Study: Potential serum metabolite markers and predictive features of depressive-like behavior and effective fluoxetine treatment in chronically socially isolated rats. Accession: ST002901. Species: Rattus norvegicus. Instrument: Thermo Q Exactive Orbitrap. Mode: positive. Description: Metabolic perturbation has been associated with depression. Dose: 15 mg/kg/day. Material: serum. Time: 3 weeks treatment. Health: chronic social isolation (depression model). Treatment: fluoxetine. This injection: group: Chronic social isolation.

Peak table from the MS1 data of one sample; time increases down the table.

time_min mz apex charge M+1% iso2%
17.22 246.133 3.3e4 - - -
17.22 189.046 2.6e4 - - -
17.22 173.128 2.5e4 - - -
17.22 333.121 2.4e4 - - -
17.22 167.106 2.0e4 - - -
17.22 787.601 1.8e4 - - -
17.22 151.086 1.7e4 - - -
17.27 164.074 7.1e5 - - -
17.27 177.061 5.9e5 - - -
17.27 144.138 3.6e5 - - -
17.27 155.079 3.1e5 - - -
17.27 134.094 1.5e5 - - -
17.27 233.021 8.4e4 - - -
17.27 211.141 6.7e4 - - -
17.27 128.143 3.9e4 - - -
17.27 172.096 2.3e4 - - -
17.27 80.037 2.0e4 - - -
17.27 137.107 1.9e4 - - -
17.27 103.058 1.9e4 - - -
17.27 153.091 1.7e4 - - -
17.27 136.112 1.7e4 - - -
17.32 189.152 3.4e5 - - -
17.32 189.171 1.3e5 - - -
17.32 331.132 7.8e4 - - -
17.38 244.129 1.2e5 - - -
17.38 255.003 3.2e4 - - -
17.38 152.036 2.1e4 - - -
17.38 164.092 2.1e4 - - -
17.38 210.112 1.9e4 - - -
17.38 269.210 1.9e4 - - -
17.44 153.113 7.8e4 - - -
17.44 170.128 3.0e4 - - -
17.44 105.070 2.4e4 - - -
17.49 129.102 4.2e5 - - -
17.49 112.099 3.9e4 - - -
17.49 213.098 3.8e4 - - -
17.49 175.144 2.0e4 - - -
17.49 168.077 1.7e4 - - -
17.49 108.081 1.7e4 - - -
17.55 157.097 2.6e4 - - -
